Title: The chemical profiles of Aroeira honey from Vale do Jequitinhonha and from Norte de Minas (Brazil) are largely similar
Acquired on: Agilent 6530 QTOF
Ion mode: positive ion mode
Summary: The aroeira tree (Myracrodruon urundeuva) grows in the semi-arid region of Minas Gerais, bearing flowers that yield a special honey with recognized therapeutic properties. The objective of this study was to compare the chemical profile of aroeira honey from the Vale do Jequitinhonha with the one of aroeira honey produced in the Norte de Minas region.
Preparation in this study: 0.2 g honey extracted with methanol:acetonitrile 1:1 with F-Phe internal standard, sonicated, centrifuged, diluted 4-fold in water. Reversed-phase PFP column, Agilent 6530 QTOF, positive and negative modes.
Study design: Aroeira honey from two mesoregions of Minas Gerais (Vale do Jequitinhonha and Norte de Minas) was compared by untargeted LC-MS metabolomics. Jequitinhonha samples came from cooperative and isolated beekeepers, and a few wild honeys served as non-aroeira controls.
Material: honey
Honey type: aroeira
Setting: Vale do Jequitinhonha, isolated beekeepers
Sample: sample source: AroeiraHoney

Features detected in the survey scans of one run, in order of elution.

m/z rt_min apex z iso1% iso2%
379.034 2.71 1.6e3 - - -
199.018 2.71 1.5e3 - - -
101.024 2.71 1.5e3 - - -
125.048 2.71 1.3e3 - - -
502.154 2.71 1.2e3 - - -
202.107 2.71 1.2e3 - - -
145.009 2.72 3.0e3 - - -
739.160 2.72 2.6e3 - - -
321.050 2.72 2.0e3 - - -
243.018 2.72 1.8e3 - - -
1083.269 2.72 1.6e3 - - -
159.024 2.72 1.6e3 - - -
1085.254 2.72 1.4e3 - - -
657.071 2.72 1.3e3 - - -
369.031 2.72 1.3e3 - - -
369.085 2.72 1.3e3 - - -
117.055 2.72 1.2e3 - - -
325.071 2.72 1.0e3 - - -
187.019 2.73 3.8e3 - - -
307.012 2.73 3.4e3 - - -
234.990 2.73 3.4e3 - - -
291.040 2.73 3.1e3 - - -
261.030 2.73 3.0e3 - - -
331.062 2.73 2.7e3 - - -
112.076 2.73 2.6e3 - - -
191.541 2.73 2.4e3 - - -
158.082 2.73 2.3e3 - - -
289.052 2.73 2.3e3 - - -
241.028 2.73 1.7e3 - - -
275.993 2.73 1.7e3 - - -
885.239 2.73 1.6e3 - - -
168.957 2.73 1.1e3 - - -
113.025 2.73 1.1e3 - - -
336.096 2.73 1.0e3 - - -
741.157 2.73 1.0e3 - - -
110.071 2.74 2.3e3 - - -
295.011 2.74 2.0e3 - - -
759.163 2.74 1.6e3 - - -
283.041 2.74 1.6e3 - - -
427.073 2.74 1.4e3 - - -
271.045 2.74 1.2e3 - - -
463.070 2.74 1.1e3 - - -
176.968 2.74 1.1e3 - - -
217.030 2.74 1.1e3 - - -
350.078 2.74 1.0e3 - - -
143.019 2.75 4.1e3 - - -
433.020 2.75 2.9e3 1 29 52
277.051 2.75 2.8e3 - - -
597.110 2.75 2.3e3 - - -
245.054 2.75 2.0e3 - - -
707.219 2.75 1.8e3 - - -
318.134 2.75 1.8e3 - - -
192.046 2.75 1.4e3 - - -
174.044 2.75 1.3e3 - - -
423.079 2.75 1.3e3 - - -
374.170 2.75 1.0e3 - - -
577.110 2.75 1.0e3 - - -
124.992 2.76 2.6e3 - - -
245.051 2.76 2.6e3 - - -
152.986 2.76 2.6e3 - - -
101.008 2.76 1.9e3 - - -
354.112 2.76 1.9e3 - - -
249.035 2.76 1.9e3 - - -
272.966 2.76 1.8e3 - - -
279.043 2.76 1.5e3 - - -
589.129 2.76 1.5e3 - - -
495.019 2.76 1.4e3 - - -
170.035 2.76 1.4e3 - - -
453.099 2.76 1.2e3 - - -
310.139 2.76 1.1e3 - - -
595.072 2.76 1.1e3 - - -
136.992 2.76 1.1e3 - - -
198.970 2.76 4.0e3 - - -
198.086 2.76 1.6e3 - - -
273.028 2.76 1.4e3 - - -
921.216 2.76 1.4e3 - - -
183.051 2.76 1.3e3 - - -
272.113 2.76 1.1e3 - - -
129.015 2.76 1.1e3 - - -
173.028 2.77 2.3e3 - - -
301.047 2.77 1.3e3 - - -
131.016 2.77 1.2e3 - - -
167.025 2.78 2.1e3 - - -
585.114 2.78 2.0e3 - - -
581.096 2.78 1.8e3 - - -
417.050 2.78 1.5e3 - - -
273.104 2.78 1.3e3 - - -
182.536 2.78 1.3e3 - - -
479.044 2.78 1.2e3 - - -
286.093 2.79 1.8e3 - - -
577.153 2.79 1.2e3 - - -
241.068 2.79 1.0e3 - - -
114.948 2.80 3.5e3 - - -
215.050 2.80 3.2e3 - - -
309.051 2.80 2.2e3 - - -
230.103 2.80 2.1e3 - - -
287.071 2.80 1.3e3 - - -
295.062 2.80 1.3e3 - - -
204.980 2.80 1.1e3 - - -
278.998 2.80 1.1e3 - - -
206.045 2.81 2.9e3 - - -
307.061 2.81 2.1e3 - - -
437.058 2.81 2.0e3 - - -
280.129 2.81 1.9e3 - - -
114.091 2.81 1.4e3 - - -
397.095 2.81 1.2e3 - - -
160.098 2.81 1.2e3 - - -
580.102 2.81 1.2e3 - - -
271.039 2.81 1.2e3 - - -
126.093 2.81 9.6e2 - - -
296.077 2.81 3.7e3 2 27 -
321.116 2.81 2.7e3 - - -
128.986 2.81 1.7e3 - - -
465.065 2.81 1.6e3 - - -
247.080 2.81 1.5e3 - - -
170.032 2.81 1.4e3 - - -
144.022 2.81 1.4e3 - - -
265.054 2.81 1.3e3 - - -
325.022 2.81 1.3e3 - - -
211.017 2.81 1.3e3 - - -
140.959 2.81 1.2e3 - - -
112.991 2.81 1.1e3 - - -
231.019 2.81 1.1e3 - - -
411.102 2.81 9.7e2 - - -
291.111 2.82 2.1e3 - - -
110.012 2.82 1.6e3 - - -
114.997 2.82 1.6e3 - - -
168.958 2.82 1.4e3 - - -
161.061 2.82 1.2e3 - - -
215.014 2.82 1.1e3 - - -
319.146 2.82 1.0e3 - - -
189.009 2.83 3.7e3 - - -
319.101 2.83 3.3e3 - - -
122.098 2.83 2.8e3 - - -
125.022 2.83 2.8e3 - - -
146.023 2.83 2.6e3 - - -
292.140 2.83 2.6e3 - - -
161.029 2.83 2.3e3 - - -
288.999 2.83 1.7e3 - - -
415.103 2.83 1.7e3 - - -
205.029 2.83 1.5e3 - - -
199.018 2.83 1.5e3 - - -
129.073 2.83 1.3e3 - - -
525.146 2.83 1.1e3 - - -
234.145 2.83 1.1e3 - - -
157.049 2.83 1.1e3 - - -
380.126 2.84 3.7e3 - - -
125.071 2.84 3.2e3 - - -
252.957 2.84 2.3e3 - - -
140.964 2.84 1.6e3 - - -
307.101 2.84 1.3e3 - - -
175.018 2.84 1.2e3 - - -
144.065 2.84 1.2e3 - - -
113.022 2.84 1.0e3 - - -
110.048 2.85 2.2e3 - - -
422.166 2.85 2.1e3 - - -
149.057 2.85 1.5e3 - - -
112.998 2.85 1.2e3 - - -
325.073 2.85 1.1e3 - - -
513.121 2.85 1.0e3 - - -
133.053 2.85 9.8e2 - - -
140.987 2.86 2.4e3 - - -
249.038 2.86 2.0e3 - - -
130.993 2.86 1.9e3 - - -
171.023 2.86 1.4e3 - - -
479.047 2.86 1.3e3 - - -
329.171 2.86 1.3e3 - - -
259.079 2.86 1.2e3 - - -
161.060 2.86 1.2e3 - - -
127.073 2.86 1.2e3 - - -
309.125 2.86 1.0e3 - - -
599.110 2.86 9.7e2 - - -
296.125 2.87 4.0e3 1 23 -
390.139 2.87 2.5e3 - - -
417.046 2.87 1.8e3 - - -
408.112 2.87 1.7e3 - - -
101.024 2.87 1.4e3 - - -
264.074 2.87 1.0e3 - - -
126.948 2.87 3.9e3 - - -
305.084 2.87 3.0e3 - - -
240.943 2.87 2.4e3 - - -
142.087 2.87 2.1e3 - - -
126.970 2.87 1.7e3 - - -
131.015 2.87 1.2e3 - - -
142.994 2.87 1.1e3 - - -
175.017 2.87 1.1e3 - - -
499.153 2.87 1.0e3 - - -
415.054 2.87 9.7e2 - - -
236.150 2.87 9.5e2 - - -
204.056 2.88 3.9e3 - - -
279.038 2.88 2.1e3 - - -
198.090 2.88 2.0e3 - - -
437.129 2.88 1.7e3 - - -
417.051 2.88 1.5e3 - - -
212.056 2.88 1.5e3 - - -
441.179 2.88 1.4e3 - - -
399.080 2.88 9.8e2 - - -
169.009 2.89 4.2e3 - - -
124.039 2.89 3.8e3 - - -
219.018 2.89 3.3e3 - - -
